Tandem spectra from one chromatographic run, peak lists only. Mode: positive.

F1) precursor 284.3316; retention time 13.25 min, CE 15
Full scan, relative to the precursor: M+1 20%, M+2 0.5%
60.0804 5
81.9595 5
100.0769 9
122.1573 5
142.0641 10
148.8619 7
173.0574 7
188.8837 16
198.0622 11
202.0990 5
204.1052 6
221.2587 17
235.8514 7
240.2346 8
264.1554 7
269.1517 7
284.3310 999

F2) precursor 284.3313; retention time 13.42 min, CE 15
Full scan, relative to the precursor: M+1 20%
66.9225 31
73.9706 35
75.0860 26
89.0823 43
99.8528 30
102.0513 41
116.9516 36
128.1224 22
133.1393 37
156.9431 24
169.8088 27
193.1523 26
201.9777 24
225.8600 22
245.9428 25
252.1754 31
265.9799 32
284.3319 999

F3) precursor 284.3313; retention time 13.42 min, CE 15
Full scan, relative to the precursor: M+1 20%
60.0808 14
97.0652 29
116.9210 12
119.0824 18
123.1190 34
145.0860 26
160.1296 21
173.1422 24
224.1879 14
240.2312 12
244.7472 15
245.0901 19
262.8088 13
269.8942 11
284.3319 999

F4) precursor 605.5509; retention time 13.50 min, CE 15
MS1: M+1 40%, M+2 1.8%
135.1189 41
167.9932 31
173.1379 52
228.8601 46
264.2712 289
265.2500 48
265.2705 34
282.2823 36
293.2079 33
355.0315 50
368.0761 43
430.7673 32
440.3383 35
440.3722 33
441.0730 32
471.3624 36
548.3842 33
605.5509 999

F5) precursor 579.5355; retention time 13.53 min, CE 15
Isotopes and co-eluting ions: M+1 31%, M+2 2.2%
87.1093 999
204.2013 506
223.0909 412
248.8492 378
302.8531 520
355.6742 446
382.1462 898
407.8137 419
440.3146 358
441.2712 432
442.1621 371
492.5057 405
505.3400 587
511.5274 351
526.4877 364
545.9265 749
555.5264 500
579.5425 748

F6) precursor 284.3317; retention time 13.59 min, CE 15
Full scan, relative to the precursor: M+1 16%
61.9273 65
61.9938 35
64.9779 126
85.9653 41
94.9691 43
132.0936 31
140.8470 34
142.9395 33
170.9965 38
191.1072 37
197.0976 69
219.7541 39
227.1920 35
262.9539 33
267.0533 66
267.2168 36
274.0516 36
284.3317 999

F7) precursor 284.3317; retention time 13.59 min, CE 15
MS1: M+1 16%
56.9161 58
99.1254 25
184.7762 31
190.1269 81
216.1119 50
218.9483 32
259.0872 44
284.3304 999

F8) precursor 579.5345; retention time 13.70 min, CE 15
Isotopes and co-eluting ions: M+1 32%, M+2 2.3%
125.1355 157
139.1382 217
161.1237 214
172.9800 157
198.2302 157
242.2189 171
261.0226 160
267.3025 217
299.9714 191
341.9213 137
343.0356 137
364.4472 148
454.1148 283
454.9002 177
469.1281 197
541.9544 163
543.1215 148
579.5349 999

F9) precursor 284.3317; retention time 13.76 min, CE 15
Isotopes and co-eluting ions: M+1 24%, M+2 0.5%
77.0956 105
83.9536 82
123.0719 131
145.9149 194
159.1984 147
170.9342 115
171.8922 189
172.1387 133
174.1479 79
185.1820 82
192.1352 77
215.9687 154
226.2180 86
270.6976 107
274.8734 143
275.9183 115
282.8175 110
284.3286 999

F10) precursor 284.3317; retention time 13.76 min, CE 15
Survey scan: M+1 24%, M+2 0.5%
67.0545 43
72.0404 24
108.9345 18
113.0979 25
133.0670 59
141.8844 24
149.1175 34
185.0832 50
209.2385 35
244.0763 24
256.2054 23
257.8399 50
257.9057 55
268.7781 19
269.0055 19
280.7385 25
284.3311 999

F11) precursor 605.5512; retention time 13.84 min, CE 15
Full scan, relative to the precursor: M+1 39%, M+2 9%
67.0540 34
94.8935 32
152.9366 31
165.1658 31
167.1732 30
227.2789 29
248.2470 34
264.2690 280
265.2693 58
282.2811 37
288.2086 27
349.7110 28
362.0568 28
474.3225 44
515.1973 27
522.9725 27
536.0986 27
605.5524 999

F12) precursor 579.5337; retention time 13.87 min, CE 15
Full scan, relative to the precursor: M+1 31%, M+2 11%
75.9763 107
101.8721 82
194.7929 71
195.8281 79
322.2686 108
354.1724 75
362.2706 97
366.6588 121
397.0545 86
437.1623 75
457.3054 83
474.9274 76
490.5544 85
499.5493 101
518.3972 82
527.0952 75
543.6463 72
579.5329 999

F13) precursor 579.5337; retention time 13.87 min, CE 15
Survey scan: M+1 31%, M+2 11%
66.9644 66
96.0894 53
107.0876 57
125.1013 417
231.0131 121
232.2797 69
351.1301 102
358.8012 57
458.3107 60
459.6867 155
488.8445 51
490.5939 83
497.7115 71
516.7380 84
564.4171 56
565.4013 113
571.1554 60
579.5335 999

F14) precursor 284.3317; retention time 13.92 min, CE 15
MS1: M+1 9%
50.0348 71
77.9150 209
86.0343 65
124.0145 65
145.1433 67
167.8876 125
179.7997 138
185.0168 80
219.0309 94
241.8113 73
245.2851 75
248.2069 80
248.8131 78
248.8481 87
264.8518 93
266.3140 67
269.9633 71
284.3323 999

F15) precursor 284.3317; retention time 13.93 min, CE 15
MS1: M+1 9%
59.9020 99
68.0591 123
113.0578 52
117.0707 112
145.0678 107
145.1520 81
159.1183 50
187.0879 58
191.9509 500
193.9819 76
203.9202 58
204.8294 47
240.2285 162
246.8760 55
262.8972 58
270.9584 76
271.1829 55
284.3314 999

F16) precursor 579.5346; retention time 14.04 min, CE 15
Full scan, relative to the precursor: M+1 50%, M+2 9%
142.1039 128
179.1768 173
184.0716 108
229.9515 144
263.8548 108
265.1624 113
287.0610 157
361.8690 117
385.9682 120
405.7416 131
444.8227 137
465.0864 181
478.3822 168
491.8218 186
523.1553 128
553.1747 124
564.4535 126
579.5364 999

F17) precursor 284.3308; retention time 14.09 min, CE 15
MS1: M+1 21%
68.9744 128
70.9328 90
75.8935 112
96.1238 72
100.1326 92
115.1022 111
115.9772 101
120.1021 158
147.1216 99
162.8017 84
163.9556 86
213.1758 114
217.0492 72
229.9904 74
234.1829 74
266.7326 90
271.8710 78
284.3311 999

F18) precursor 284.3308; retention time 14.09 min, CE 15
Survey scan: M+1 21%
115.9478 21
171.0965 46
171.8399 47
183.9718 40
190.1344 23
199.0961 38
199.9323 78
220.8412 24
227.9504 38
233.7884 47
240.2284 24
243.1573 30
246.1485 50
253.9799 27
267.7912 37
269.1290 56
284.3315 999

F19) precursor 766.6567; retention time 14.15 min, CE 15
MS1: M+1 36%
97.1034 85
135.0185 306
252.2663 219
254.2765 107
264.2703 965
265.2731 521
467.3655 98
467.3784 110
493.3828 83
493.3951 343
535.2656 104
568.9517 83
586.5812 105
588.6190 184
604.5908 80
652.1873 90
707.6094 97
766.6539 999

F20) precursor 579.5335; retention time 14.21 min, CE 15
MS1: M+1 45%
130.9357 115
147.1734 165
185.1299 221
230.1731 123
235.8729 196
240.1092 206
259.8875 206
315.7584 115
315.8517 133
357.2825 115
378.2041 236
392.9493 182
427.2707 300
462.3382 128
524.5711 152
527.6779 231
553.1594 125
579.5336 999

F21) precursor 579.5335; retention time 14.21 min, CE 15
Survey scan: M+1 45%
208.9225 70
281.0140 60
352.3885 109
377.3749 415
379.3164 156
410.3202 67
430.9483 65
445.2878 102
448.8009 88
460.1778 96
485.6735 86
487.1461 75
498.0343 98
501.1493 67
539.1781 82
555.9910 110
568.3105 61
579.5345 999

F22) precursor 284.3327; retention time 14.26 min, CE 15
66.9960 79
93.0709 82
95.0841 84
131.8647 111
141.0604 39
147.1172 92
174.1288 108
175.1482 39
209.7762 47
225.1280 61
246.7548 108
252.1515 63
260.7802 192
267.0669 76
273.9360 76
284.3297 999

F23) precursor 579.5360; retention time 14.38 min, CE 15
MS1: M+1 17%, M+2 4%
93.9578 103
100.1141 196
131.0845 131
214.8583 133
237.1104 103
277.9659 262
282.0184 126
332.9423 122
356.8910 127
408.1576 105
409.0907 107
434.9990 137
453.9078 116
475.2598 118
536.6096 170
546.8701 140
564.9865 146
579.5334 999

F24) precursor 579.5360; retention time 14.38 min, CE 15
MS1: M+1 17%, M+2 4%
94.0734 129
146.9747 197
184.8326 231
199.9634 117
234.7587 155
266.0854 117
323.9037 129
346.0700 144
384.1768 159
408.3169 136
426.8625 246
451.3430 155
456.2392 147
479.1526 151
499.2170 121
535.9535 159
540.4131 189
579.5365 999

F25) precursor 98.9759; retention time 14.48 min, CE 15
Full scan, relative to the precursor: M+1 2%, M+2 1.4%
51.9183 380
59.0021 819
61.0698 460
66.0514 280
70.9188 380
72.9858 300
74.9255 357
74.9610 440
75.0948 999
78.0333 498
79.9297 300
80.9055 739
80.9303 539
84.1191 360
86.0250 739
87.8849 333
90.1272 360
95.9856 280

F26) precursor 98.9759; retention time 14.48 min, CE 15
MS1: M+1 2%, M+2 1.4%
76.1946 999

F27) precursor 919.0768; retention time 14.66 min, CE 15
52.9343 473
55.9026 388
56.9294 591
57.9873 755
90.8809 517
93.0988 391
101.1353 603
164.9715 371
171.0020 792
197.1808 425
267.7924 376
303.1855 450
409.4793 451
435.6878 453
875.1205 430
889.2026 374
898.1240 534
912.4607 999

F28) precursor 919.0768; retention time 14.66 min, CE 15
426.3194 523
454.8715 432
481.4148 446
577.3351 426
758.8222 597
772.0735 570
833.5859 734
847.0616 754
864.7081 419
865.7407 500
873.0880 436
881.5786 516
882.3834 597
889.7476 422
892.9562 754
900.1231 503
914.5117 999
915.4909 600

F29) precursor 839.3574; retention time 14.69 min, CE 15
57.0321 999
58.9115 719
60.9878 853
61.9443 579
95.0719 707
105.9748 980
109.8885 736
115.8584 699
120.0919 625
155.9484 570
181.8824 740
188.1768 577
191.7961 642
411.7292 611
439.2041 692
609.9142 662
814.0019 564
836.0679 718

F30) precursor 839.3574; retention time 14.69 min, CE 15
213.0623 238
242.7683 344
455.7634 181
515.0059 195
672.3721 203
714.5550 207
726.9714 592
756.6104 195
763.0704 210
774.0607 244
781.2593 173
791.3144 228
792.7722 397
801.4488 284
829.6678 161
830.6667 159
834.4917 999
835.1893 310

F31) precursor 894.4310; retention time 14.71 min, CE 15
53.9366 497
55.0758 499
58.9831 597
80.0403 999
99.0512 695
99.1362 497
103.1392 468
108.9585 536
148.9634 517
260.2223 495
376.8119 730
767.5924 527
828.7388 710
839.8619 487
845.1608 577
856.4211 849
883.5720 719
885.4877 925

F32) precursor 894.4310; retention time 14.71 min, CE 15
216.1372 527
356.1837 581
399.9614 472
483.6839 387
487.7775 455
516.1296 390
516.9020 496
531.9269 561
741.7131 441
750.5018 421
759.6411 493
791.3881 410
844.8020 664
853.0342 612
863.4278 359
885.5344 999
889.8817 500
891.1498 719

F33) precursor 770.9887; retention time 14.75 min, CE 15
50.0463 524
59.9691 542
61.9431 619
62.9301 732
76.0002 709
78.8866 629
85.1186 603
109.8501 583
128.1095 999
138.8240 568
149.8214 519
158.0144 578
226.8777 624
320.0098 501
334.9298 642
420.1312 599
490.1119 573
725.7471 621

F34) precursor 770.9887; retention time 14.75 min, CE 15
188.0647 750
261.1263 416
281.3394 461
354.9286 371
365.7945 664
400.0249 539
410.7246 999
459.4241 479
472.7537 493
475.1020 398
476.7884 420
492.0679 511
600.3926 552
692.4921 443
706.7789 457
750.8799 430
759.3295 407
763.6608 990

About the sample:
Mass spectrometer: Waters SYNAPT G2-S
